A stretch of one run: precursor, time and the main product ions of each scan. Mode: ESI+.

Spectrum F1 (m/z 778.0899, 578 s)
#Product m/z,int
693.9915,1.000
736.0338,0.311
561.9807,0.280
737.0599,0.177
778.0845,0.177
726.7079,0.146
204.0847,0.134
234.9465,0.126
605.5463,0.126
603.5125,0.122
758.0253,0.118
693.5873,0.114
720.3140,0.114
284.9971,0.106
501.3952,0.106
694.9806,0.106
736.9294,0.106
460.0075,0.102
561.3410,0.102
367.0165,0.098
605.1728,0.098
527.6051,0.094

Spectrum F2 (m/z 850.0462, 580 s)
#Product m/z,int
808.0015,1.000
850.0454,0.527
808.9976,0.189
675.9791,0.154
245.9371,0.124
693.9941,0.068
248.9112,0.063
563.9626,0.062
250.9133,0.061
543.9578,0.059
339.9427,0.055
807.9047,0.051
671.9897,0.043
175.9843,0.042
266.8718,0.041
359.9442,0.041
452.9424,0.040
847.8878,0.040
253.0737,0.037
321.9327,0.037
676.9160,0.035
289.9582,0.034

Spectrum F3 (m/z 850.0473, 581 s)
#Product m/z,int
808.0007,1.000
850.0480,0.449
809.0070,0.107
675.9862,0.080
80.9472,0.043
543.9644,0.043
201.0142,0.036
451.9517,0.033
676.9944,0.032
299.9300,0.031
615.7438,0.030
807.3569,0.029
246.9214,0.029
502.1863,0.029
695.9874,0.028
161.1181,0.027
826.0383,0.027
339.9170,0.026
431.9494,0.025
747.4254,0.025
243.9497,0.025
694.2287,0.023

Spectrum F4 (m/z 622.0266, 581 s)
#Product m/z,int
622.0243,1.000
287.9481,0.133
477.9898,0.087
289.9472,0.084
539.9545,0.074
539.9958,0.068
475.9810,0.065
294.9287,0.055
413.9723,0.055
619.3096,0.051
248.9290,0.049
503.9911,0.049
190.9099,0.044
309.0602,0.043
598.6434,0.043
412.9725,0.041
149.0236,0.040
258.8867,0.040
343.7917,0.040
244.9341,0.038
267.9313,0.038
268.9231,0.038

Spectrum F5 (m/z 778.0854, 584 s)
#Product m/z,int
693.9938,1.000
736.0354,0.420
778.0775,0.387
694.9939,0.223
533.2110,0.146
159.8985,0.122
562.0070,0.107
693.7887,0.104
605.5459,0.101
619.3870,0.101
339.7610,0.098
239.0004,0.095
582.7678,0.089
736.8080,0.089
338.9260,0.086
163.1136,0.083
309.7680,0.083
541.1087,0.083
658.0466,0.080
691.8668,0.080
114.1323,0.077
663.5873,0.077

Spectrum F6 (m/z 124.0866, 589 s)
#Product m/z,int
124.0834,1.000
115.9626,0.574
84.9580,0.226
116.9694,0.215
117.9595,0.105

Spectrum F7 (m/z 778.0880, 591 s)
#Product m/z,int
693.9924,1.000
778.0825,0.328
736.0085,0.246
694.9933,0.145
449.9482,0.124
561.9724,0.109
709.0497,0.104
173.0202,0.095
461.1623,0.092
492.7596,0.092
688.5594,0.092
736.9904,0.092
695.9500,0.089
467.9653,0.086
599.0339,0.083
266.2675,0.080
579.9783,0.080
184.0607,0.077
523.9370,0.077
702.6228,0.077
605.5336,0.074
631.9982,0.074

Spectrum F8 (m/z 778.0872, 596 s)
#Product m/z,int
693.9836,1.000
778.0937,0.271
694.9981,0.234
693.8739,0.137
736.0337,0.125
775.6688,0.125
579.9760,0.122
223.9316,0.109
338.8829,0.103
660.5406,0.103
209.0540,0.100
681.9922,0.097
207.1126,0.093
184.0777,0.090
356.9921,0.087
693.9113,0.087
523.2723,0.084
303.0040,0.078
654.6353,0.078
158.9864,0.075
389.7334,0.075
403.7150,0.075

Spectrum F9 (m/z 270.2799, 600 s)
#Product m/z,int
153.1283,1.000
172.1715,0.938
208.0108,0.844
115.9488,0.781
256.3035,0.750
176.9127,0.688
229.0045,0.594
230.8925,0.500
258.2195,0.438
255.8645,0.406
259.1705,0.344

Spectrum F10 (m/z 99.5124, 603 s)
#Product m/z,int
97.0088,1.000
98.0085,0.305
93.0029,0.192
84.8970,0.187
88.0053,0.172
92.9512,0.123
97.0296,0.123
88.0212,0.118

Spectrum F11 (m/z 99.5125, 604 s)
#Product m/z,int
97.0095,1.000
88.0046,0.342
97.0293,0.233
98.0102,0.222
87.9881,0.135
89.0053,0.113
96.9405,0.094
96.0023,0.086
92.9484,0.071

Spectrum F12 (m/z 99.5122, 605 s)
#Product m/z,int
97.0093,1.000
98.0091,0.383
88.0055,0.207
88.0234,0.110
78.9976,0.107
92.9498,0.080
97.1332,0.073

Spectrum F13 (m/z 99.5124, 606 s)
#Product m/z,int
97.0101,1.000
88.0054,0.638
98.0080,0.625
88.0203,0.481
96.0071,0.425
89.9996,0.194
74.9379,0.150
89.0019,0.100
91.9566,0.100

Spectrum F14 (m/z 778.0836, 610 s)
#Product m/z,int
693.9871,1.000
778.0776,0.601
184.0749,0.284
736.0463,0.202
511.0281,0.181
205.2433,0.173
702.0103,0.140
759.7650,0.140
445.1009,0.136
339.2854,0.119
694.9924,0.119
449.9640,0.115
702.9999,0.115
80.9477,0.111
186.0695,0.111
275.1017,0.111
450.7716,0.111
732.1938,0.111
231.0943,0.107
757.8267,0.107
204.0887,0.103
255.9802,0.103

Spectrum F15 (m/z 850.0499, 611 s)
#Product m/z,int
807.9996,1.000
850.0498,0.576
675.9796,0.229
809.0129,0.179
695.9816,0.088
810.0041,0.085
563.9655,0.082
245.9312,0.052
775.5798,0.045
675.9142,0.044
359.9422,0.043
655.9866,0.043
431.9462,0.041
432.9397,0.038
545.9601,0.037
190.9054,0.033
680.4554,0.033
807.8683,0.033
234.9644,0.032
807.2086,0.032
184.0761,0.031
245.9523,0.031

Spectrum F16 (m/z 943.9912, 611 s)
#Product m/z,int
943.9772,1.000
509.9050,0.149
145.0808,0.139
292.2982,0.139
796.4166,0.139
146.9797,0.129
151.0145,0.124
555.0580,0.119
893.9083,0.119
303.9312,0.114
341.3080,0.114
523.3745,0.114
823.6702,0.114
197.0410,0.109
507.3708,0.109
793.9242,0.109
939.8495,0.109
941.5881,0.109
420.0592,0.104
437.1888,0.104
628.5549,0.104
707.5114,0.104

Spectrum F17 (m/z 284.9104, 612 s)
#Product m/z,int
263.8908,1.000
279.9027,0.837
283.2705,0.533
101.0588,0.500
228.8927,0.478
210.8881,0.446
243.9011,0.435
108.9329,0.424
249.9110,0.424
281.8946,0.370
117.9605,0.348
233.9048,0.315
181.1603,0.304
261.8914,0.304
228.9295,0.294
259.9118,0.283
116.9727,0.272
130.1206,0.272
76.9948,0.261
246.9536,0.261
262.8887,0.261
269.9139,0.261

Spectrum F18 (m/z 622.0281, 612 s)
#Product m/z,int
622.0305,1.000
117.0903,0.187
291.2151,0.057
233.1745,0.053
558.0120,0.053
477.9738,0.052
287.9458,0.048
182.9693,0.045
351.9661,0.042
457.9817,0.040
204.1611,0.038
619.3364,0.036
175.1158,0.035
218.8828,0.031
383.0219,0.031
620.4255,0.031
115.0232,0.030
291.7155,0.028
515.8568,0.028
601.8202,0.028
492.6930,0.027
541.0237,0.027

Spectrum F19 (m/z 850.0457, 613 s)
#Product m/z,int
808.0042,1.000
850.0488,0.378
809.0025,0.247
675.9850,0.089
807.9246,0.083
583.9728,0.066
543.9540,0.066
693.9865,0.063
471.9661,0.056
655.9813,0.053
656.9847,0.050
175.9884,0.041
810.0157,0.041
232.9215,0.038
523.9325,0.034
245.9384,0.032
451.9507,0.029
814.5490,0.028
384.1819,0.027
514.7180,0.027
697.9227,0.026
359.9544,0.025

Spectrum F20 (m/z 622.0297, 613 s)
#Product m/z,int
622.0291,1.000
117.0912,0.240
175.1368,0.218
233.1728,0.119
619.3655,0.091
540.0037,0.074
425.2187,0.071
331.9529,0.055
349.2658,0.055
175.0927,0.053
351.8368,0.047
407.2981,0.047
246.9161,0.046
351.9615,0.044
476.0000,0.044
477.9729,0.044
558.0179,0.044
176.1374,0.042
478.0651,0.042
540.9927,0.042
77.0097,0.041
245.9370,0.041

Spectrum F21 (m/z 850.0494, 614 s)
#Product m/z,int
808.0084,1.000
850.0492,0.349
675.9954,0.107
808.9997,0.093
543.9617,0.080
245.9383,0.072
183.9504,0.051
675.9567,0.049
810.0033,0.049
693.9846,0.048
431.9480,0.046
246.9239,0.045
451.9631,0.041
411.9410,0.037
563.9661,0.036
391.9387,0.035
463.0717,0.035
650.5357,0.034
731.4745,0.034
807.8642,0.034
163.9990,0.033
656.9737,0.033

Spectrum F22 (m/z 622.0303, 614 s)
#Product m/z,int
622.0303,1.000
233.1709,0.175
117.0911,0.104
175.1301,0.099
353.9672,0.082
164.9594,0.079
558.0192,0.072
393.9645,0.069
415.9763,0.061
595.6238,0.061
291.9314,0.060
619.4070,0.058
291.2186,0.057
204.9650,0.053
388.7617,0.047
292.2111,0.044
274.9230,0.042
306.9443,0.042
225.9551,0.041
411.9872,0.041
408.7921,0.039
619.2966,0.039

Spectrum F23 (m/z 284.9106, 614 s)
#Product m/z,int
261.8974,1.000
279.9035,0.820
256.8898,0.573
228.8832,0.472
246.9000,0.404
263.8910,0.393
283.2603,0.371
158.1748,0.315
208.8822,0.303
210.8841,0.303
186.1510,0.292
240.8656,0.292
262.8513,0.270
214.1667,0.258
217.9118,0.258
226.8945,0.258
213.8864,0.247
235.8957,0.247
268.2709,0.247
101.0599,0.236
233.8923,0.236
264.0961,0.236

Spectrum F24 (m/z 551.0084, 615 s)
#Product m/z,int
536.9969,1.000
537.9935,0.485
537.4951,0.414
538.5058,0.262
528.0009,0.188
529.4801,0.145
321.9249,0.142
528.9935,0.133
526.4977,0.130
453.9561,0.127
539.4965,0.127
549.2799,0.127
376.2296,0.108
537.4404,0.108
540.4951,0.105
490.8364,0.102
545.6673,0.102
202.0455,0.099
527.4924,0.096
386.7088,0.093
528.9654,0.093
234.9654,0.089

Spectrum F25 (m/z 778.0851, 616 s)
#Product m/z,int
693.9939,1.000
778.0898,0.260
694.9761,0.249
541.9565,0.238
736.0273,0.185
693.9223,0.140
333.8460,0.132
395.6829,0.132
184.0660,0.121
186.0753,0.117
257.9545,0.117
727.1614,0.113
737.4791,0.113
775.3545,0.113
502.4697,0.109
234.9656,0.106
604.4975,0.102
323.0616,0.098
350.8062,0.098
551.8880,0.098
306.8080,0.094
631.4402,0.094

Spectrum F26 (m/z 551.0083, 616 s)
#Product m/z,int
527.9946,1.000
537.0008,0.910
528.9962,0.598
528.4916,0.355
526.4958,0.312
115.9609,0.269
95.0100,0.261
135.9726,0.256
539.9813,0.235
537.4954,0.222
80.9451,0.179
336.7144,0.171
129.0567,0.158
156.9943,0.158
455.4785,0.158
519.0161,0.158
549.4945,0.158
538.5057,0.141
490.3273,0.137
251.9049,0.132
341.9321,0.132
538.4671,0.132

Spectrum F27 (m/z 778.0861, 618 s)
#Product m/z,int
693.9916,1.000
736.0309,0.241
561.9639,0.198
339.2947,0.130
579.9745,0.127
204.0894,0.117
605.5679,0.098
182.9316,0.089
694.9958,0.089
741.7960,0.087
165.9469,0.081
643.9768,0.079
514.3103,0.076
429.9663,0.073
445.7819,0.073
505.6072,0.073
723.6692,0.073
380.7686,0.070
500.3725,0.070
162.9073,0.068
340.2964,0.068
407.2985,0.068

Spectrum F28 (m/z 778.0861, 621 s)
#Product m/z,int
693.9883,1.000
778.0902,0.368
736.0250,0.239
694.9843,0.211
194.9689,0.124
302.9416,0.115
345.9854,0.098
551.5062,0.090
520.4861,0.073
591.1974,0.073
710.4768,0.070
718.9252,0.070
735.8420,0.070
248.9109,0.067
607.5627,0.067
732.9598,0.067
737.0088,0.067
162.9962,0.065
317.9371,0.065
374.7719,0.065
561.9541,0.065
756.8910,0.065

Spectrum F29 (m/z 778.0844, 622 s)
#Product m/z,int
693.9944,1.000
694.9975,0.184
778.0847,0.168
693.9415,0.142
561.9648,0.115
243.9352,0.092
774.6531,0.089
331.0490,0.084
337.1197,0.084
317.9083,0.079
719.5674,0.079
736.0297,0.079
277.1160,0.076
454.7186,0.076
279.8815,0.071
387.9779,0.071
435.7616,0.071
774.5086,0.071
151.0421,0.068
224.9145,0.068
255.0520,0.068
297.9286,0.068

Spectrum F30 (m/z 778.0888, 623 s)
#Product m/z,int
693.9894,1.000
736.0328,0.347
778.0818,0.347
694.9956,0.262
216.9875,0.170
315.9403,0.166
429.9190,0.151
317.9342,0.148
730.3120,0.136
264.2551,0.133
737.0374,0.125
156.9808,0.122
366.1386,0.122
282.2765,0.118
436.6618,0.118
244.9851,0.114
269.9206,0.103
733.0324,0.103
330.0704,0.096
346.2754,0.096
463.8524,0.096
638.6652,0.096

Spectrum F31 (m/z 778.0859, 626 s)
#Product m/z,int
693.9929,1.000
778.0884,0.415
736.0281,0.328
186.0789,0.245
264.2644,0.178
176.9932,0.174
244.9240,0.174
603.5560,0.174
345.2168,0.166
561.9822,0.166
138.0561,0.162
340.2977,0.162
694.9769,0.158
253.9829,0.154
775.4496,0.154
222.2295,0.126
452.1878,0.126
409.9427,0.119
455.2759,0.111
238.9534,0.107
224.9057,0.103
339.3010,0.103

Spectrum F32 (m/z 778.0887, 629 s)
#Product m/z,int
693.9898,1.000
778.0920,0.377
736.0273,0.213
694.9908,0.194
735.9783,0.148
561.9704,0.142
523.1783,0.139
246.9148,0.119
317.9412,0.116
693.7449,0.110
212.1412,0.106
242.9064,0.103
274.0949,0.097
729.5183,0.097
338.8951,0.094
275.1095,0.090
125.1307,0.087
339.2886,0.087
449.9429,0.087
243.9386,0.084
315.9430,0.081
337.9195,0.081

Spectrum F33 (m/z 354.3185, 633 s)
#Product m/z,int
354.3196,1.000
331.3011,0.702
147.0856,0.343
117.0738,0.299
313.2978,0.219
332.3017,0.194
111.0695,0.184
351.8349,0.154
308.0218,0.149
80.9476,0.139
131.0841,0.139
175.1386,0.134
194.1126,0.134
87.0644,0.124
310.3038,0.124
352.0158,0.124
97.0120,0.119
133.9718,0.119
243.2162,0.119
313.9215,0.119
349.3198,0.119
151.9407,0.114

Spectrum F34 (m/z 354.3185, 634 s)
#Product m/z,int
331.2995,1.000
354.3198,0.892
332.3040,0.255
333.3055,0.232
131.0834,0.216
99.0604,0.139
133.9672,0.116
89.0419,0.100
279.2454,0.100
75.0250,0.096
203.0319,0.096
204.8901,0.093
308.8481,0.093
334.8882,0.093
333.9962,0.089
115.9651,0.085
77.0062,0.081
313.2917,0.081
349.3161,0.081
80.9473,0.073
350.3075,0.073
162.0745,0.070

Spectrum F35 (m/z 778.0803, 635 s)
#Product m/z,int
778.0836,1.000
693.9935,0.939
264.2694,0.313
186.0773,0.238
736.0025,0.229
204.0877,0.215
694.9926,0.210
605.5529,0.201
693.9044,0.192
254.9677,0.182
476.2038,0.182
737.0639,0.182
603.5325,0.168
538.3665,0.159
585.7493,0.159
479.0168,0.154
562.2884,0.150
203.9850,0.135
259.8423,0.131
274.0920,0.131
694.9492,0.131
726.2498,0.126

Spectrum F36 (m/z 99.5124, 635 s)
#Product m/z,int
97.0084,1.000
88.0044,0.482
98.0091,0.289
97.9799,0.156
88.0211,0.128
95.0826,0.119
89.0043,0.106

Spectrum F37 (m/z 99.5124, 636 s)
#Product m/z,int
97.0097,1.000
88.0031,0.406
94.0556,0.127
79.0001,0.116
92.9504,0.096
80.9747,0.072
75.9414,0.056

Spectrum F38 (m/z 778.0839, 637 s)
#Product m/z,int
693.9906,1.000
778.0789,0.505
736.0467,0.345
366.1390,0.244
121.0267,0.222
551.4995,0.153
561.9875,0.149
264.2797,0.131
694.9880,0.120
265.2662,0.113
317.9442,0.113
605.5523,0.109
569.9122,0.105
457.0529,0.102
737.5152,0.102
729.5054,0.098
299.2174,0.095
522.0523,0.095
604.5598,0.091
342.3085,0.087
357.9356,0.087
510.7666,0.087

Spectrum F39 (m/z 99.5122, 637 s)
#Product m/z,int
97.0098,1.000
88.0043,0.468
98.0060,0.153
74.9369,0.113
96.9761,0.078
92.9493,0.065
90.9497,0.038

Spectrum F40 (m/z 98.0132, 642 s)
#Product m/z,int
74.9382,1.000
87.0059,0.933
93.9512,0.600

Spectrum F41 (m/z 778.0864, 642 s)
#Product m/z,int
693.9929,1.000
695.0005,0.294
778.0775,0.199
204.0876,0.193
184.0765,0.156
243.9448,0.123
606.5369,0.120
85.0993,0.117
264.2686,0.117
448.6935,0.107
607.5994,0.107
761.6079,0.107
656.7535,0.095
274.0901,0.092
317.9363,0.092
579.9270,0.092
606.4696,0.092
736.1080,0.092
154.9930,0.086
196.0540,0.086
232.0526,0.086
724.1810,0.086

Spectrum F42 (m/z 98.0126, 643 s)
#Product m/z,int
98.0144,1.000
88.0070,0.500

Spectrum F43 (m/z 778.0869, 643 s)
#Product m/z,int
693.9927,1.000
778.0811,0.562
736.0339,0.275
694.9985,0.176
187.0280,0.156
252.2805,0.153
561.9637,0.139
775.6127,0.139
505.3897,0.132
549.5317,0.132
292.1929,0.125
603.5373,0.122
272.7497,0.119
429.9572,0.119
363.0334,0.115
776.0251,0.115
566.5524,0.112
366.1359,0.102
87.0292,0.095
494.3986,0.095
591.5482,0.095
168.9176,0.092

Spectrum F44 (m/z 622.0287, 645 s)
#Product m/z,int
622.0299,1.000
619.3634,0.112
558.0185,0.103
540.0213,0.075
393.9680,0.066
244.9225,0.060
415.9048,0.057
475.9999,0.056
289.9379,0.055
573.3691,0.052
402.7195,0.050
454.9898,0.050
245.9348,0.049
479.2720,0.049
535.2468,0.049
538.2463,0.049
455.9936,0.043
466.8148,0.043
268.9220,0.040
269.9422,0.037
270.0208,0.037
357.0330,0.036

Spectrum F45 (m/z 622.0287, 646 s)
#Product m/z,int
622.0289,1.000
619.3636,0.118
540.0074,0.098
620.3859,0.073
284.8132,0.069
212.9165,0.062
391.9779,0.060
477.9849,0.060
162.9052,0.058
558.0242,0.057
416.6603,0.048
248.0064,0.046
351.9667,0.044
574.3367,0.044
393.9734,0.042
190.9717,0.041
518.7028,0.041
83.0216,0.040
456.9912,0.040
474.7178,0.040
223.1012,0.038
155.0652,0.037

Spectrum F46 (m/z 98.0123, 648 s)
#Product m/z,int
98.0126,1.000
88.0064,0.323
94.9254,0.207

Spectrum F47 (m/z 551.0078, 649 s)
#Product m/z,int
527.9904,1.000
539.5046,0.735
540.0076,0.390
537.0024,0.336
537.9929,0.296
528.9851,0.278
548.4990,0.278
526.5071,0.256
537.5081,0.211
95.0093,0.202
185.9615,0.166
546.9037,0.166
465.6700,0.157
545.9626,0.157
385.4659,0.152
531.9037,0.152
157.1217,0.148
483.7630,0.148
529.9927,0.148
541.0157,0.139
529.8419,0.135
454.9330,0.130

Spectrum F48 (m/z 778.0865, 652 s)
#Product m/z,int
693.9909,1.000
778.0935,0.193
184.0700,0.171
339.2846,0.154
736.0444,0.125
694.9967,0.095
190.9027,0.080
695.9996,0.080
605.5353,0.076
708.5744,0.076
449.9594,0.074
297.9344,0.069
644.8185,0.069
693.8770,0.069
693.9305,0.067
412.9063,0.065
159.1310,0.063
165.9416,0.063
97.0481,0.061
204.0843,0.061
224.1032,0.061
242.2611,0.061

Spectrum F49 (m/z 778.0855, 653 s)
#Product m/z,int
693.9893,1.000
736.0395,0.429
264.2698,0.245
493.3926,0.226
339.2807,0.165
562.0211,0.157
204.0901,0.149
284.8180,0.149
694.9914,0.138
367.1427,0.130
538.8581,0.130
523.3980,0.123
711.5859,0.119
245.9337,0.115
265.2768,0.111
431.1341,0.111
475.2837,0.111
276.0975,0.107
609.2337,0.107
284.2991,0.103
677.5541,0.103
180.9314,0.100

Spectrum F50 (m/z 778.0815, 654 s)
#Product m/z,int
693.9823,1.000
778.0762,0.354
736.0305,0.311
184.0732,0.298
274.0916,0.268
695.0163,0.167
265.2665,0.164
297.9358,0.147
339.2874,0.141
101.9763,0.124
523.3852,0.120
291.2161,0.114
739.5302,0.114
184.0515,0.104
186.0753,0.100
294.1028,0.100
234.9620,0.097
605.5701,0.097
725.5127,0.097
758.8304,0.097
288.7649,0.094
606.5569,0.094

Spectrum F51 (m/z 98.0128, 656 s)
#Product m/z,int
98.0141,1.000
88.0060,0.800
88.9988,0.450
79.0011,0.425
95.0316,0.362
87.0614,0.237

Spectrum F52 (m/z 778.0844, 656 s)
#Product m/z,int
693.9868,1.000
778.0895,0.386
561.9625,0.235
366.1377,0.163
695.0004,0.161
184.0764,0.144
204.0888,0.124
493.3850,0.124
736.0054,0.114
449.9565,0.111
429.9630,0.104
317.9427,0.102
579.9700,0.102
775.5986,0.089
292.1089,0.087
317.9128,0.087
182.9947,0.079
472.7852,0.079
488.1424,0.079
561.0462,0.079
202.8827,0.077
548.5479,0.077

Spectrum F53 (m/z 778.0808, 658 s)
#Product m/z,int
693.9922,1.000
736.0435,0.172
274.0938,0.140
211.1320,0.123
695.0274,0.102
184.0739,0.088
204.1368,0.084
449.9565,0.079
429.9549,0.077
323.1218,0.074
758.0044,0.072
167.9499,0.070
409.0294,0.070
709.9348,0.070
694.9995,0.067
233.9817,0.065
186.0747,0.063
356.9117,0.063
533.7166,0.063
561.9722,0.063
620.5051,0.063
719.1885,0.063

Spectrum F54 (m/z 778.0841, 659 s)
#Product m/z,int
693.9919,1.000
778.0895,0.643
521.3857,0.197
736.0414,0.197
297.9414,0.190
264.2706,0.167
289.9460,0.149
561.9847,0.149
282.2832,0.141
761.6284,0.138
735.9994,0.134
368.0071,0.126
696.0001,0.126
172.9868,0.119
187.0847,0.119
87.0417,0.115
184.0762,0.112
577.5059,0.112
710.6303,0.112
621.0181,0.108
653.5723,0.108
175.1304,0.100

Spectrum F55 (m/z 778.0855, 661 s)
#Product m/z,int
693.9900,1.000
778.0882,0.507
695.9864,0.164
694.9937,0.138
736.0448,0.138
736.0015,0.130
366.1397,0.127
693.9044,0.124
144.0667,0.109
85.0471,0.098
727.4753,0.095
695.0417,0.092
339.2896,0.089
523.4006,0.089
541.9709,0.089
776.5488,0.089
443.7399,0.086
561.9804,0.086
711.5876,0.086
282.2781,0.084
757.8520,0.084
158.0359,0.081

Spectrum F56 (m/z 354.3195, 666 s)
#Product m/z,int
331.3033,1.000
354.3203,0.359
332.3122,0.278
313.2889,0.229
349.3158,0.220
261.0254,0.170
352.2620,0.152
147.0826,0.139
95.0112,0.130
257.1477,0.121
227.1047,0.117
332.8194,0.117
149.1034,0.112
175.8624,0.112
97.1028,0.108
157.1408,0.108
245.0270,0.103
265.2712,0.099
272.1000,0.099
264.2561,0.094
296.1882,0.094
314.2541,0.090

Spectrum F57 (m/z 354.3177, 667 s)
#Product m/z,int
331.3009,1.000
115.9655,0.172
75.0273,0.164
133.9727,0.128
277.0926,0.128
117.0724,0.117
218.8674,0.106
303.2870,0.102
310.9102,0.099
216.0957,0.091
313.2906,0.088
338.3351,0.084
147.0808,0.080
189.0038,0.080
244.0623,0.080
323.8232,0.080
332.3013,0.080
246.2234,0.073
313.9025,0.069
329.2890,0.069
133.0630,0.062
310.8077,0.051

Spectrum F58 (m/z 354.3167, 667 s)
#Product m/z,int
354.3195,1.000
331.3043,0.528
351.8340,0.257
77.0051,0.229
115.9641,0.222
332.3086,0.160
313.2896,0.142
349.3099,0.128
343.7823,0.125
314.2924,0.118
79.0259,0.097
291.2265,0.097
95.0873,0.094
131.0874,0.094
95.0144,0.090
352.3598,0.090
188.9754,0.083
235.7852,0.083
309.7284,0.083
314.7603,0.076
331.2674,0.076
117.0721,0.073

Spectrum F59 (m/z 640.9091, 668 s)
#Product m/z,int
640.9137,1.000
637.9319,0.318
87.0418,0.186
638.4458,0.180
81.0315,0.093
145.0912,0.057
261.1681,0.057
299.8788,0.047
287.1873,0.046
200.1030,0.044
617.4036,0.043
637.0247,0.041
638.9244,0.040
183.9657,0.039
391.2249,0.039
492.7985,0.039
595.2523,0.039
198.0861,0.037
449.6828,0.037
592.3903,0.037
376.8267,0.036
534.6414,0.036

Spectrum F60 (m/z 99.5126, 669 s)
#Product m/z,int
97.0094,1.000
88.0059,0.551
98.0083,0.173
96.0092,0.095
97.1045,0.076
87.9829,0.052
92.9461,0.035

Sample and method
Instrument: maXis
Run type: blank
Study: CalTech murine model autism study
Keywords: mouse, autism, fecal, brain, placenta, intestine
